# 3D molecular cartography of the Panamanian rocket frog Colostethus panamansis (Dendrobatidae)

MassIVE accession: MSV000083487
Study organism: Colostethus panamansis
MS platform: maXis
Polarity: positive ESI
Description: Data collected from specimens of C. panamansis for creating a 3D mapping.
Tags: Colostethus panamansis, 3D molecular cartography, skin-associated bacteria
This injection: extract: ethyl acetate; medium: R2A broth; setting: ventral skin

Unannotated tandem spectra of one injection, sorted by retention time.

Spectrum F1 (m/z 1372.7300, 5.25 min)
strong (>30%): 196.961 294.936 392.913 490.892 588.867
medium (5-30%): 686.857 784.817
weak (<5%): 393.933 582.531 882.795

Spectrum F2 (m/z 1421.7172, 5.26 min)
strong (>30%): 196.962 294.938 392.918 490.897 588.865 784.828
medium (5-30%): 686.849 882.798 980.769 980.815

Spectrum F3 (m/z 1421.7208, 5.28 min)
strong (>30%): 196.961 294.939 392.916 490.892 588.867
medium (5-30%): 590.863 686.849 784.827 882.784 980.784

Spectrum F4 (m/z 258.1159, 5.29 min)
strong (>30%): 130.049
medium (5-30%): 98.985 102.063 167.079 176.963 194.960 195.078 208.063 238.976 242.093

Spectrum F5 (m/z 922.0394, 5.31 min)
strong (>30%): 332.889 350.899 430.863
medium (5-30%): 236.088 240.933 325.117 416.864 432.697 448.871 528.838

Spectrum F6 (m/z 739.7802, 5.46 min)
strong (>30%): 347.851 365.862 445.826
medium (5-30%): 443.831
weak (<5%): 98.989 285.897 348.848 366.864 368.862 446.830

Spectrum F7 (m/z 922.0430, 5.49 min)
strong (>30%): 196.962 325.113 332.887 350.894 430.866
medium (5-30%): 145.046 240.925 335.992 416.861 790.010

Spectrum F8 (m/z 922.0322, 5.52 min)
strong (>30%): 196.964 325.111 350.896 430.860
medium (5-30%): 145.048 163.059 332.902 368.914 434.855 528.837

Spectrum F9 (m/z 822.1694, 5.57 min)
strong (>30%): 325.112 350.897 430.860
medium (5-30%): 98.983 196.957 326.118 448.870 487.159 528.839 649.225

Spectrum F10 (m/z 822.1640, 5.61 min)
strong (>30%): 325.111 430.861
medium (5-30%): 163.060 196.959 270.924 326.118 350.893 448.871 487.163 528.837

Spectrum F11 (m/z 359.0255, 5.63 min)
strong (>30%): 98.985 109.027 127.039 207.003
medium (5-30%): 116.994 125.024 128.045 155.081 225.018 241.006

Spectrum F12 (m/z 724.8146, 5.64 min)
strong (>30%): 350.896 430.864
medium (5-30%): 145.047 163.050 196.962 270.921 325.114 332.887 368.912 448.873

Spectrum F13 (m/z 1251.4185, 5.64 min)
strong (>30%): 325.113
medium (5-30%): 145.055 196.959 289.089 326.112 487.157 507.915 565.791 663.760 668.253

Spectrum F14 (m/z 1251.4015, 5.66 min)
strong (>30%): 325.113 487.167
medium (5-30%): 163.062 196.959 261.037 294.936 326.123 392.911 649.210 664.766

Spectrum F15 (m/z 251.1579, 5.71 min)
strong (>30%): 110.072 178.135
medium (5-30%): 108.058 109.894 111.079 166.059 179.137 223.156 234.129
weak (<5%): 206.123

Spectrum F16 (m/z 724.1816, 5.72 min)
strong (>30%): 350.896 430.862
medium (5-30%): 98.985 145.051 163.060 325.113 332.885 368.916 448.875 528.846

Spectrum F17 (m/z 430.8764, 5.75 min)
strong (>30%): 136.931 252.917 270.929
medium (5-30%): 154.943 172.957 190.961 234.908 274.104 288.947 350.897

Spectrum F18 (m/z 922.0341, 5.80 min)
strong (>30%): 196.959 325.109 386.666 433.008 448.870 451.013 494.718 601.721 678.129 789.993

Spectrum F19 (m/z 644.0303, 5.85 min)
strong (>30%): 347.848 365.864
medium (5-30%): 249.875 252.882 285.898 288.905 344.091 348.854 368.882 445.820

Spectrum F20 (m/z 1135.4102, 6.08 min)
strong (>30%): 163.061 325.114
medium (5-30%): 145.047 261.054 322.085 326.120 327.120 487.166 524.895 845.023

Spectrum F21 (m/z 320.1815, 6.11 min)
strong (>30%): 233.127 261.124
medium (5-30%): 98.060 136.076 188.107 216.101 234.132 262.123 303.153
weak (<5%): 134.060

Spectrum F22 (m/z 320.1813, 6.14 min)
strong (>30%): 233.128 261.124
medium (5-30%): 98.062 136.075 155.081 216.103 234.137 262.127 303.142
weak (<5%): 188.107

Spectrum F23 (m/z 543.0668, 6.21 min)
strong (>30%): 265.009 283.019
medium (5-30%): 247.000 284.019
weak (<5%): 122.097 125.067 185.045 226.959 229.087 320.178

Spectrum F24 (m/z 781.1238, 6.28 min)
strong (>30%): 109.030 207.005 225.015 243.025
medium (5-30%): 145.050 244.028 261.042 449.019 504.081 550.749

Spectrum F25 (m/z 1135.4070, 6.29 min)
strong (>30%): 163.060 325.111
medium (5-30%): 109.030 145.048 261.033 283.017 326.127 487.161 581.001 841.033

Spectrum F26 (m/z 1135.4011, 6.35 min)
strong (>30%): 163.061 325.111
medium (5-30%): 127.038 145.052 163.114 283.017 289.095 326.115 471.056 487.178

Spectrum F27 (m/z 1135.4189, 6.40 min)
strong (>30%): 163.059 325.114
medium (5-30%): 127.040 145.050 164.062 261.034 283.019 289.098 326.117
weak (<5%): 325.167

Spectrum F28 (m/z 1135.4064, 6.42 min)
strong (>30%): 145.049 163.059 325.113
medium (5-30%): 243.025 283.017 289.093 326.117 487.164 559.042 841.027

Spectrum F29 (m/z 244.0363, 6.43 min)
strong (>30%): 109.029
medium (5-30%): 96.037 98.982 110.032 128.047 132.066 153.128 190.966 197.085 227.040

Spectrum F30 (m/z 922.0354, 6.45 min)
strong (>30%): 109.027 142.052 145.050 163.063 244.947 397.958 443.151 466.913 512.162 587.656

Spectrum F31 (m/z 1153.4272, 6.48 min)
strong (>30%): 163.058 325.114 487.165
medium (5-30%): 145.046 225.100 283.025 290.086 326.117 376.119 451.896

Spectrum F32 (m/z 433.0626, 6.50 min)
strong (>30%): 98.985 109.028
medium (5-30%): 110.035 127.039 136.072 173.024 190.964 207.004 225.015 243.027

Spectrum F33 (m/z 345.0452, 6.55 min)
strong (>30%): 98.986
medium (5-30%): 99.026 109.098 112.085 130.047 163.078 182.077 226.969 238.948 299.059

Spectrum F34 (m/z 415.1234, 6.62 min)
strong (>30%): 109.028 155.081 225.086 243.097
medium (5-30%): 132.063 197.094 207.007 226.091 243.027 263.109

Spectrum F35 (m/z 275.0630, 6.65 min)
strong (>30%): 136.932 246.992 247.055 257.046
medium (5-30%): 167.082 177.062 190.962 209.001 229.053 258.968

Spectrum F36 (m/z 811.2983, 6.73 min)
strong (>30%): 127.038 145.050 163.059
medium (5-30%): 97.027 146.049 164.063 195.002 325.112 347.098 677.715

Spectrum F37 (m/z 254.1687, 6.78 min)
strong (>30%): 195.113
medium (5-30%): 125.071 155.083 167.116 194.129 196.114
weak (<5%): 98.060 122.096

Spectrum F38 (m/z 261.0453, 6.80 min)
strong (>30%): 98.984
medium (5-30%): 98.061 109.026 116.106 118.992 136.927 146.068 154.939 180.103 217.135

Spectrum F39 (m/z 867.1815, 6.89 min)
strong (>30%): 347.096
medium (5-30%): 145.049 163.063 261.033 325.111 348.101 445.074 461.041
weak (<5%): 349.103 785.146

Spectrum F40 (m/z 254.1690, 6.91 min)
strong (>30%): 195.112
medium (5-30%): 98.059 125.071 167.117 196.115
weak (<5%): 168.119 194.128 197.120

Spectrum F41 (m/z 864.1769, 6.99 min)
strong (>30%): 261.039 325.115 347.096 445.073
medium (5-30%): 145.049 163.061 344.089 423.092 506.145 785.142

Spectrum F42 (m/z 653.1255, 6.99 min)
strong (>30%): 344.086 461.036
medium (5-30%): 98.981 145.050 261.035 345.081 425.111 462.034 506.140 559.016

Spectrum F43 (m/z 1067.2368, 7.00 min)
strong (>30%): 261.037 325.116 423.092 445.076 487.167 747.198 867.159
medium (5-30%): 163.062 347.100 649.222

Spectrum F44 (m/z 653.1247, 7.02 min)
strong (>30%): 344.088 461.037
medium (5-30%): 145.049 163.060 261.039 263.062 347.093 462.055 506.141 559.015

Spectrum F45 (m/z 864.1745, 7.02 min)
strong (>30%): 261.036 325.113 347.095 423.087 445.074
medium (5-30%): 145.047 163.061 344.088 506.139 785.145

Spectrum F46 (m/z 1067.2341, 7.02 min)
strong (>30%): 261.038 325.112 423.088 445.070 487.168 747.191 867.159
medium (5-30%): 347.094 649.222 845.174

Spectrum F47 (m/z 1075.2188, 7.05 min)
strong (>30%): 261.037 325.116 423.092 487.162 883.121
medium (5-30%): 347.103 506.141 668.197 785.146 867.164

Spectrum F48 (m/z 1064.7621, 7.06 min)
strong (>30%): 261.038 325.113 423.089 445.072 487.164 649.216 747.195 867.159
medium (5-30%): 347.094 845.168

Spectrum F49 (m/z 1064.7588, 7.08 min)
strong (>30%): 261.037 325.112 423.091 445.073 487.165 747.198
medium (5-30%): 347.094 649.222 845.171 867.152

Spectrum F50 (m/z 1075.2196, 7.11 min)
strong (>30%): 261.038 325.114 423.087 487.159 555.125 883.123
medium (5-30%): 163.059 445.072 506.138 717.193

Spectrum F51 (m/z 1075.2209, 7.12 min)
strong (>30%): 261.037 325.112 423.091 883.114
medium (5-30%): 145.050 163.060 445.071 487.169 555.132 867.154

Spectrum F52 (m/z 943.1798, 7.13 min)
strong (>30%): 261.037 325.114
medium (5-30%): 98.982 127.036 145.050 163.061 225.012 326.119 423.090 487.182

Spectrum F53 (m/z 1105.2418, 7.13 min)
strong (>30%): 261.038 325.114 423.090 487.163 521.067 747.203
medium (5-30%): 585.149 649.234 748.213 845.172

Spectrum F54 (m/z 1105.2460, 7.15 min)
strong (>30%): 261.037 325.112 423.092 487.164 649.223 747.197 845.175
medium (5-30%): 163.058 521.061 585.151

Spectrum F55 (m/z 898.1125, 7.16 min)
strong (>30%): 261.036 313.950 325.113 331.959 378.021 476.005 540.075
medium (5-30%): 163.061 275.992 423.093

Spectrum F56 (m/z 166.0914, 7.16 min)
strong (>30%): 103.053 120.080
medium (5-30%): 104.056 120.109 121.086
weak (<5%): 102.046 107.090 133.011

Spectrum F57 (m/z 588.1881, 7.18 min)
strong (>30%): 120.080 166.086
medium (5-30%): 98.982 146.050 149.060 167.088 208.099 292.121 310.134 558.014

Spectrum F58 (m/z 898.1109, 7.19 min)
strong (>30%): 145.048 261.037 275.992 313.950 325.112 326.118 331.960 378.027 476.004 540.076

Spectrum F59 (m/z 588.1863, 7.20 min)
strong (>30%): 120.080 166.087
medium (5-30%): 98.983 145.052 149.060 167.095 310.128 558.015
weak (<5%): 261.045 586.054

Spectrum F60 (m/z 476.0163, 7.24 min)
strong (>30%): 211.916 229.928
medium (5-30%): 215.970 242.932 275.995 288.999 313.946 314.952 316.990 461.043
